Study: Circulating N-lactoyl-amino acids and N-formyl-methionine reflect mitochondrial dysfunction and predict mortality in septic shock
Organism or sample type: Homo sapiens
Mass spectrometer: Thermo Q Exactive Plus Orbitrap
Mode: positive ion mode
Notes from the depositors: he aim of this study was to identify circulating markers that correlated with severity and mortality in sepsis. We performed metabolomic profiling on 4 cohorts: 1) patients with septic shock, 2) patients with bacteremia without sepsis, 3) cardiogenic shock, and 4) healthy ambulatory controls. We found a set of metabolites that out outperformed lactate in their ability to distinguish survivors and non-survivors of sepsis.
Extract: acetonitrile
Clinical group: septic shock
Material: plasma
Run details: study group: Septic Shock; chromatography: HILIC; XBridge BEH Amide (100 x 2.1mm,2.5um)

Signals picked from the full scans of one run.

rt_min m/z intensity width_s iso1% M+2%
2.03 472.275 9.3e4 15 - -
2.03 349.183 9.2e4 14 - -
2.03 227.175 9.1e4 13 - -
2.03 569.314 7.4e4 11 - -
2.03 182.081 6.4e4 28 - -
2.05 181.105 7.8e4 9 - -
2.05 204.102 6.1e4 8 - -
2.07 182.129 1.7e5 14 - -
2.07 393.209 9.8e4 18 - -
2.07 177.091 9.4e4 34 - -
2.07 379.750 9.2e4 23 - -
2.07 423.776 5.9e4 12 - -
2.09 254.084 6.3e5 27 - -
2.09 151.096 5.1e5 12 - -
2.09 298.097 4.7e5 16 13 24
2.09 126.091 3.9e5 14 - -
2.09 477.309 2.3e5 19 - -
2.09 877.803 2.1e5 46 - -
2.09 560.328 1.6e5 19 - -
2.09 648.379 1.6e5 23 - -
2.09 335.222 1.4e5 20 - -
2.09 443.272 1.4e5 21 - -
2.09 79.021 1.3e5 8 - -
2.09 377.232 1.3e5 23 - -
2.09 692.406 1.2e5 21 - -
2.09 414.336 1.2e5 27 - -
2.09 207.110 1.2e5 11 - -
2.09 130.050 1.1e5 28 - -
2.09 300.217 1.1e5 40 - -
2.09 168.123 1.1e5 11 - -
2.09 904.590 8.2e4 7 - -
2.09 481.262 7.9e4 16 - -
2.09 376.142 7.6e4 20 - -
2.09 370.165 6.8e4 18 - -
2.09 605.357 6.0e4 18 - -
2.11 126.066 1.2e6 12 5 -
2.11 299.139 9.7e5 29 - -
2.11 608.385 5.5e5 22 35 -
2.11 72.081 2.6e5 83 - -
2.11 108.056 1.4e5 8 - -
2.11 125.107 1.3e5 13 - -
2.11 348.722 9.1e4 20 - -
2.11 84.056 8.0e4 9 - -
2.11 850.783 7.9e4 43 - -
2.11 306.189 6.6e4 11 - -
2.11 244.052 6.4e4 16 - -
2.11 478.197 6.3e4 21 - -
2.13 564.358 7.8e5 22 26 -
2.13 261.065 7.1e5 35 - -
2.13 226.180 5.5e5 22 15 -
2.13 244.191 4.5e5 22 - -
2.13 212.118 3.9e5 19 15 -
2.13 652.411 3.5e5 23 33 -
2.13 286.122 3.3e5 13 - -
2.13 195.113 2.9e5 13 - -
2.13 194.104 2.3e5 4 - -
2.13 342.110 2.1e5 27 - -
2.13 217.024 1.7e5 9 - -
2.13 544.119 1.7e5 27 - -
2.13 173.128 1.4e5 13 - -
2.13 289.097 1.1e5 13 - -
2.13 191.107 1.0e5 29 - -
2.13 903.818 1.0e5 42 - -
2.13 740.463 1.0e5 23 - -
2.13 879.740 1.0e5 38 61 -
2.13 417.210 9.5e4 13 - -
2.13 134.060 9.4e4 15 - -
2.13 386.074 8.8e4 14 - -
2.13 487.298 8.8e4 12 - -
2.13 780.457 8.4e4 25 - -
2.13 178.086 7.9e4 19 - -
2.13 195.069 7.4e4 14 - -
2.13 916.814 7.3e4 35 - -
2.13 414.095 6.0e4 12 - -
2.15 193.097 9.2e5 13 - -
2.15 342.170 1.2e5 22 - -
2.15 75.055 1.2e5 31 - -
2.15 415.112 1.0e5 14 - -
2.15 200.128 7.7e4 26 - -
2.15 140.082 7.1e4 9 - -
2.15 271.242 6.7e4 6 - -
2.15 344.107 6.0e4 14 - -
2.15 274.084 6.0e4 14 - -
2.16 91.054 2.4e5 43 - -
2.16 250.093 8.7e4 11 - -
2.16 317.056 7.8e4 38 - -
2.18 104.071 3.5e5 13 - -
2.18 357.235 2.7e5 22 46 -
2.18 465.285 1.2e5 29 - -
2.18 445.288 1.0e5 25 - -
2.18 262.068 7.2e4 25 - -
2.20 305.186 3.3e5 26 - -
2.20 340.248 3.2e5 27 - -
2.20 324.108 3.0e5 33 - -
2.20 333.144 1.6e5 21 - -
2.20 399.246 1.5e5 22 45 -
2.20 242.058 1.2e5 19 - -
2.20 570.356 9.8e4 14 - -
2.20 277.143 8.5e4 34 - -
2.20 212.074 8.3e4 27 - -
2.20 355.220 8.1e4 20 - -
2.20 462.201 8.0e4 30 - -
2.22 220.060 1.2e6 20 11 -
2.22 384.079 1.0e6 22 16 -
2.22 169.097 8.1e5 20 - -
2.22 257.132 8.0e5 12 11 -
2.22 568.339 5.2e5 16 33 -
2.22 399.139 4.7e5 15 18 -
2.22 194.104 4.5e5 9 - -
2.22 302.215 3.6e5 26 24 -
2.22 416.206 2.8e5 20 - -
2.22 379.248 2.4e5 23 - -
2.22 290.020 2.2e5 15 - -
2.22 696.437 1.9e5 23 45 -
2.22 290.115 1.7e5 13 - -
2.22 336.152 1.7e5 22 - -
2.22 163.112 1.5e5 22 - -
2.22 413.228 1.5e5 21 - -
2.22 394.183 1.3e5 22 - -
2.22 164.074 1.3e5 11 - -
2.22 337.164 1.2e5 32 - -
2.22 150.099 1.0e5 22 - -
2.22 480.344 1.0e5 25 - -
2.22 736.432 9.8e4 22 - -
2.22 155.070 9.5e4 36 - -
2.22 275.187 7.6e4 22 - -
2.22 464.235 7.0e4 19 - -
2.22 784.489 6.5e4 15 - -
2.22 878.807 6.4e4 40 - -
2.22 95.085 6.3e4 45 - -
2.24 315.077 2.1e5 19 - -
2.24 317.138 2.1e5 24 - -
2.24 421.259 1.6e5 25 38 -
2.24 167.074 1.6e5 11 - -
2.24 182.117 1.4e5 20 - -
2.24 299.196 1.3e5 28 - -
2.24 566.321 1.1e5 19 - -
2.24 337.142 9.3e4 43 - -
2.24 362.126 7.1e4 20 - -
2.24 373.176 6.5e4 19 - -
2.24 149.071 6.4e4 18 - -
2.24 196.072 6.0e4 7 - -
2.26 369.130 1.1e6 22 18 9
2.26 329.183 1.1e6 19 17 -
2.26 379.201 1.1e6 21 27 -
2.26 486.197 9.2e5 31 23 -
2.26 130.065 9.1e5 30 10 -
2.26 194.066 8.1e5 32 - -
2.26 546.354 4.8e5 19 30 -
2.26 107.049 4.7e5 25 - -
2.26 135.080 4.7e5 24 - -
2.26 130.159 3.7e5 18 - -
2.26 370.186 2.9e5 21 19 -
2.26 179.143 2.5e5 26 - -
2.26 401.262 2.1e5 25 49 -
2.26 450.051 2.0e5 23 - -
2.26 127.087 2.0e5 14 - -
2.26 658.286 1.9e5 25 33 -
2.26 507.126 1.9e5 26 - -
2.26 423.274 1.4e5 26 - -
2.26 402.112 1.3e5 19 - -
2.26 499.348 1.2e5 25 - -
2.26 485.214 1.1e5 12 - -
2.26 481.312 1.1e5 27 - -
2.26 154.063 8.7e4 14 - -
2.26 276.199 8.7e4 19 - -
2.26 319.163 7.7e4 14 - -
2.26 341.251 7.7e4 23 - -
2.26 467.301 7.3e4 16 - -
2.26 484.082 6.7e4 12 - -
2.26 562.327 6.4e4 8 - -
2.26 141.066 5.8e4 19 - -
2.28 149.096 9.9e5 24 - -
2.28 335.149 7.8e5 24 - -
2.28 122.081 6.1e5 32 - -
2.28 180.102 5.4e5 30 15 -
2.28 393.179 4.9e5 25 - -
2.28 400.115 3.7e5 19 - -
2.28 510.355 2.8e5 26 27 -
2.28 251.129 2.3e5 26 - -
2.28 83.060 1.8e5 99 - -
2.28 345.157 1.7e5 22 - -
2.28 292.017 1.5e5 15 - -
2.28 439.139 1.4e5 22 - -
2.28 162.091 1.3e5 12 - -
2.28 205.122 1.3e5 21 - -
2.28 496.309 1.1e5 22 - -
2.28 196.141 1.1e5 22 - -
2.28 95.049 1.1e5 26 - -
2.28 574.317 1.0e5 19 - -
2.28 470.287 1.0e5 18 - -
2.28 313.060 1.0e5 16 - -
2.28 241.126 1.0e5 33 - -
2.28 115.050 9.8e4 21 - -
2.28 297.181 8.9e4 21 - -
2.28 170.100 8.2e4 18 - -
2.28 508.340 6.8e4 12 - -
2.28 375.141 6.6e4 8 - -
2.28 399.114 6.4e4 11 - -
2.30 224.066 2.4e5 13 - -
2.30 411.123 1.4e5 16 - -
2.30 321.179 1.0e5 25 - -
2.30 110.035 7.4e4 11 - -
2.30 183.076 7.2e4 32 - -
2.32 295.122 5.8e4 8 - -
2.34 177.066 6.5e5 15 - -
2.34 478.293 5.1e5 27 24 -
2.34 542.322 4.5e5 21 26 -
2.34 372.174 4.2e5 22 - -
2.34 328.248 4.2e5 29 22 -
2.34 314.141 2.5e5 24 - -
2.34 268.191 2.5e5 16 - -
2.34 463.232 2.1e5 34 - -
2.34 219.138 2.0e5 24 - -
2.34 453.175 1.5e5 20 - -
2.34 173.043 1.4e5 9 - -
2.34 233.103 1.3e5 14 - -
2.34 238.107 1.3e5 23 - -
2.34 483.327 1.2e5 26 - -
2.34 385.124 1.2e5 19 - -
2.34 339.236 1.0e5 25 - -
2.34 500.275 1.0e5 22 - -
2.34 407.109 8.7e4 17 - -
2.34 527.223 8.3e4 21 - -
2.34 548.274 8.2e4 19 - -
2.34 101.071 7.3e4 76 - -
2.34 178.135 7.3e4 19 - -
2.34 476.275 7.2e4 24 - -
2.34 230.175 7.0e4 14 - -
2.34 414.321 6.8e4 26 - -
2.34 252.122 6.5e4 24 - -
2.34 257.157 6.1e4 15 - -
2.36 151.061 1.1e6 12 8 8
2.36 491.152 1.0e6 25 25 -
2.36 116.071 1.0e6 13 6 -
2.36 195.138 8.7e5 20 - -
2.36 154.050 7.4e5 11 7 -
2.36 494.324 5.8e5 25 30 -
2.36 502.292 5.3e5 27 31 -
2.36 526.292 4.9e5 25 27 -
2.36 386.180 4.8e5 18 23 -
2.36 274.183 4.3e5 25 - -
2.36 360.101 4.0e5 28 18 -
2.36 386.290 3.9e5 37 - -
2.36 391.136 3.0e5 13 18 -
2.36 454.292 3.0e5 31 25 -
2.36 111.044 3.0e5 22 - -
2.36 534.295 2.7e5 25 28 -
2.36 112.076 2.3e5 14 - -
2.36 429.223 2.2e5 15 - -
2.36 468.308 2.1e5 28 - -
2.36 360.090 1.8e5 24 25 36
2.36 448.305 1.7e5 24 30 -
2.36 486.122 1.7e5 22 - -
2.36 763.314 1.7e5 11 - -
2.36 554.392 1.6e5 25 - -
2.36 175.112 1.6e5 50 - -
2.36 508.376 1.5e5 25 - -
2.36 285.181 1.4e5 20 - -
2.36 595.348 1.2e5 15 - -
2.36 84.081 1.2e5 13 - -
2.36 442.295 1.1e5 22 - -
2.36 412.305 1.1e5 26 - -
2.36 386.083 9.8e4 21 - -
2.36 414.053 9.4e4 12 - -
2.36 189.127 9.3e4 21 - -
2.36 307.163 8.6e4 19 - -
2.36 218.150 8.5e4 8 - -
2.36 162.055 8.4e4 18 - -
2.36 119.085 8.3e4 15 - -
2.36 212.164 8.1e4 18 - -
2.36 259.177 8.1e4 8 - -
2.36 504.307 7.9e4 28 - -
2.36 98.060 7.9e4 14 - -
2.36 148.076 7.8e4 17 - -
2.36 141.018 7.3e4 24 - -
2.36 535.214 6.9e4 12 - -
2.36 228.042 6.6e4 14 - -
2.36 105.070 6.0e4 23 - -
2.36 495.173 5.9e4 16 - -
2.36 295.165 5.8e4 11 - -
2.36 211.108 5.8e4 15 - -
2.38 183.113 4.1e5 14 10 -
2.38 175.047 1.6e5 12 - -
2.38 153.091 8.4e4 15 - -
2.38 108.044 8.3e4 11 - -
2.38 174.055 7.1e4 14 - -
2.38 558.295 6.9e4 12 - -
2.38 401.119 6.8e4 18 - -
2.38 120.081 6.3e4 45 - -
2.40 480.308 3.6e5 27 - -
2.40 176.070 1.8e5 15 - -
2.40 391.284 1.2e5 91 - -
2.40 495.222 6.1e4 35 - -
2.42 482.324 4.5e5 27 - -
2.42 338.232 4.5e5 26 - -
2.42 160.097 4.3e5 11 - -
2.42 251.077 3.0e5 12 - -
2.42 118.065 2.1e5 26 - -
2.42 253.143 2.0e5 11 - -
2.42 293.186 1.7e5 16 - -
2.42 94.065 1.5e5 17 - -
2.42 142.086 8.6e4 20 - -
2.42 147.076 8.1e4 11 - -
2.42 112.051 8.1e4 11 - -
2.42 106.086 6.6e4 6 - -
2.42 122.027 6.4e4 33 - -
2.42 109.076 5.9e4 14 - -
2.42 469.312 5.8e4 14 - -
2.42 263.075 5.8e4 8 - -
2.44 493.168 1.0e6 24 24 -
2.44 194.081 1.0e6 13 10 -
2.44 488.213 3.7e5 23 27 -
2.44 105.033 3.2e5 13 - -
2.44 137.046 3.0e5 12 - -
2.44 131.049 2.9e5 23 - -
2.44 385.098 2.5e5 12 - -
2.44 129.066 2.2e5 8 - -
2.44 262.111 2.0e5 8 - -
2.44 273.059 1.9e5 14 - -
2.44 482.360 1.8e5 26 24 -
2.44 509.142 1.7e5 19 29 -
2.44 206.081 1.7e5 17 - -
2.44 471.185 1.4e5 19 - -
2.44 177.112 1.3e5 15 - -
2.44 134.081 1.1e5 12 - -
2.44 416.315 1.0e5 32 - -
2.44 230.084 1.0e5 11 - -
2.44 388.305 8.5e4 32 - -
2.44 133.065 8.4e4 40 - -
2.44 148.097 8.1e4 10 - -
2.44 128.071 7.7e4 48 - -
2.44 319.129 6.3e4 10 - -
2.44 157.097 6.0e4 12 - -
2.44 277.118 5.8e4 10 - -
2.46 328.186 6.6e5 17 12 -
2.46 149.023 5.4e5 42 - -
2.46 142.097 2.8e5 13 - -
2.46 164.037 1.6e5 11 - -
2.46 167.034 1.5e5 29 - -
2.46 109.032 1.5e5 6 - -
2.46 273.127 1.3e5 12 - -
2.46 228.069 1.0e5 23 - -
2.46 95.024 7.6e4 10 - -
2.46 387.095 7.1e4 11 - -
2.46 289.033 6.7e4 11 - -
2.46 104.992 6.5e4 6 - -
2.46 103.039 6.4e4 14 - -
2.46 129.127 6.3e4 33 - -
2.46 315.167 6.1e4 16 - -
2.48 145.097 1.9e5 12 - -
2.48 387.293 8.5e4 39 - -
2.48 383.242 6.5e4 12 - -
2.50 295.154 1.2e5 40 19 -
2.50 167.056 1.1e5 12 - -
2.52 315.148 4.9e5 12 17 -
2.52 302.232 4.6e5 24 16 -
2.52 384.274 2.2e5 36 26 -
2.52 272.028 9.0e4 16 - -
2.54 167.079 2.3e5 10 - -
2.54 96.044 1.8e5 15 - -
2.54 284.093 1.4e5 24 - -
2.58 270.031 1.5e5 15 - -
2.60 312.217 1.0e6 25 17 -
2.60 102.066 4.8e5 12 - -
2.60 336.217 2.8e5 25 19 -
2.60 272.185 1.1e5 22 - -
2.60 283.140 8.5e4 13 - -
2.60 155.154 8.2e4 17 - -
2.60 330.228 7.9e4 24 - -
2.62 172.040 9.7e5 10 - -
2.62 85.028 9.2e4 34 - -
2.62 132.048 6.3e4 13 - -
2.62 188.014 5.9e4 10 - -
2.66 86.060 9.6e5 16 5 3
2.66 199.083 4.7e5 15 8 -
2.66 113.071 1.8e5 12 - -
2.66 90.037 9.1e4 13 - -
2.66 305.099 6.4e4 13 - -
2.68 150.058 7.2e5 13 - -
2.68 180.088 2.6e5 15 - -
2.68 171.088 1.2e5 15 - -
2.68 318.094 7.9e4 13 - -
2.68 291.252 7.8e4 12 - -
2.70 211.119 3.9e5 15 10 -
2.70 245.096 8.6e4 7 - -
2.72 356.243 3.2e5 35 - -
2.72 221.064 2.3e5 13 15 -
2.72 526.264 1.3e5 40 - -
2.72 282.120 7.9e4 12 - -
2.72 785.296 7.6e4 16 - -
2.76 154.097 6.1e5 5 - -
2.76 167.093 4.1e5 12 9 -
2.76 171.113 1.5e5 13 - -
2.78 334.131 6.3e5 19 15 -
2.78 358.258 4.6e5 28 21 -
2.78 300.217 4.5e5 23 18 -
2.78 142.061 4.2e5 12 - -
2.78 415.133 3.5e5 19 22 -
2.78 357.086 2.3e5 24 15 -
